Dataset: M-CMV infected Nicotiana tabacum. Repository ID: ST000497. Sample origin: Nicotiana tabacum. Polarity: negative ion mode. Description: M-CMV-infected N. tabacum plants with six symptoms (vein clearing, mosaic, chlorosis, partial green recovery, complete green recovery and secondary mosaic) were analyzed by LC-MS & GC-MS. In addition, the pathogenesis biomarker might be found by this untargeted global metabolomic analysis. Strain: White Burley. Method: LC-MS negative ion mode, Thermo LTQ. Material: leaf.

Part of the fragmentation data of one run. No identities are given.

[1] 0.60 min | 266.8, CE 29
(132.8, 100)

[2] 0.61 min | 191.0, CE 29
(110.8, 100) / (128.9, 2) / (172.9, 31)

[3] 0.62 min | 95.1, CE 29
(58.8, 2) / (63.8, 2) / (85.8, 3) / (94.9, 100)

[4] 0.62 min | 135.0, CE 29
(74.9, 2) / (88.7, 3) / (90.8, 2) / (116.0, 1) / (116.9, 8) / (134.8, 100)

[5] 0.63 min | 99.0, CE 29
(54.7, 2) / (98.7, 100)

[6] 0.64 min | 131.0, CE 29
(112.8, 35) / (113.9, 1) / (130.8, 100)

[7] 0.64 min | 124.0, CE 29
(61.6, 100) / (79.2, 23) / (79.8, 51) / (123.7, 67)

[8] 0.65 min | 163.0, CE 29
(61.7, 33) / (116.8, 2) / (117.8, 100) / (118.9, 9) / (162.9, 30)

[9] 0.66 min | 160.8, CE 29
(116.7, 100)

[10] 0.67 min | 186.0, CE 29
(90.9, 19) / (91.9, 24) / (92.9, 22) / (115.9, 15) / (117.0, 13) / (121.8, 13) /
(122.9, 16) / (123.9, 57) / (146.9, 50) / (147.8, 52) / (148.9, 17) / (166.0, 24) /
(166.9, 100) / (167.9, 66)

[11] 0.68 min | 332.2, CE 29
(126.8, 5) / (144.9, 100)

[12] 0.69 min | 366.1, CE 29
(112.8, 3) / (118.9, 3) / (131.0, 2) / (143.0, 4) / (149.0, 2) / (160.8, 5) /
(178.8, 100) / (180.1, 2) / (184.2, 2) / (184.9, 6) / (186.0, 23) / (276.1, 10) /
(277.1, 2) / (306.0, 3)

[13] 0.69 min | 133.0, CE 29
(114.9, 17) / (132.9, 100)

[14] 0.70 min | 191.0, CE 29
(70.7, 1) / (84.8, 12) / (86.9, 3) / (92.9, 7) / (108.9, 3) / (110.9, 64) /
(126.9, 17) / (128.8, 100) / (146.3, 1) / (147.0, 14) / (155.1, 1) / (170.9, 3) /
(173.0, 35) / (191.0, 8)

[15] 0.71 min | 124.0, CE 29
(59.9, 1) / (61.7, 100) / (79.7, 71) / (91.8, 6) / (92.8, 4) / (103.9, 9) /
(104.8, 19) / (106.0, 6) / (123.9, 16)

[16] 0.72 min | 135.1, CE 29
(74.7, 3) / (88.8, 5) / (90.9, 15) / (115.9, 4) / (116.9, 11) / (134.7, 100)

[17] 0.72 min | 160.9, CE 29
(72.9, 1) / (100.8, 2) / (112.9, 2) / (116.7, 100) / (130.9, 2) / (132.9, 2) /
(142.9, 1) / (161.0, 1)

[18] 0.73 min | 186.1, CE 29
(90.9, 9) / (91.9, 12) / (92.8, 9) / (115.9, 7) / (122.8, 7) / (123.8, 23) /
(141.0, 8) / (147.0, 19) / (147.9, 19) / (155.1, 7) / (166.0, 18) / (167.0, 55) /
(167.9, 100) / (169.0, 15)

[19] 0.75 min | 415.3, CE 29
(124.8, 11) / (130.7, 7) / (142.9, 33) / (148.7, 5) / (161.0, 28) / (179.0, 100) /
(221.1, 14) / (235.0, 81) / (253.0, 71) / (263.0, 22) / (287.2, 31) / (305.0, 44) /
(323.0, 18) / (397.2, 27)

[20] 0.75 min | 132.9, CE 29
(86.9, 1) / (87.9, 1) / (88.9, 1) / (114.8, 22) / (132.7, 100)

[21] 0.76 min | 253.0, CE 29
(86.8, 5) / (88.8, 18) / (100.8, 21) / (112.9, 31) / (118.9, 17) / (124.9, 4) /
(130.9, 10) / (142.9, 26) / (148.9, 4) / (160.9, 100) / (178.9, 41) / (209.0, 3) /
(226.9, 6) / (235.0, 3)

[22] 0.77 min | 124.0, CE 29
(61.8, 100) / (78.2, 2) / (79.6, 80) / (91.8, 2) / (103.9, 2) / (104.8, 8) /
(105.9, 1) / (123.8, 12)

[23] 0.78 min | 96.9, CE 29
(52.8, 2) / (96.7, 100)

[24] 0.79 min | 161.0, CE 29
(100.9, 1) / (112.9, 1) / (116.7, 100) / (129.9, 2) / (130.9, 2) / (132.7, 2) /
(141.8, 2) / (160.8, 3)

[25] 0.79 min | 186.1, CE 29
(90.9, 5) / (91.9, 7) / (92.8, 6) / (122.9, 5) / (123.8, 14) / (124.8, 6) /
(141.0, 7) / (145.8, 4) / (146.8, 14) / (147.9, 13) / (165.9, 12) / (166.9, 30) /
(167.9, 100) / (168.8, 20)

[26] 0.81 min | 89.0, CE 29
(88.0, 58) / (88.8, 100)

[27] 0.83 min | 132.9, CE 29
(88.8, 2) / (114.0, 2) / (114.9, 30) / (132.9, 100)

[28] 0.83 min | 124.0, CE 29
(61.8, 100) / (79.1, 22) / (79.8, 56) / (91.6, 3) / (103.8, 3) / (104.9, 8) /
(105.9, 2) / (123.8, 13)

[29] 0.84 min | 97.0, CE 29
(52.8, 2) / (78.9, 1) / (96.7, 100)

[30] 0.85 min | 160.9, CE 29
(72.8, 1) / (88.8, 2) / (100.8, 3) / (112.8, 2) / (116.7, 100) / (130.9, 4) /
(132.7, 2) / (142.9, 2) / (160.8, 2)
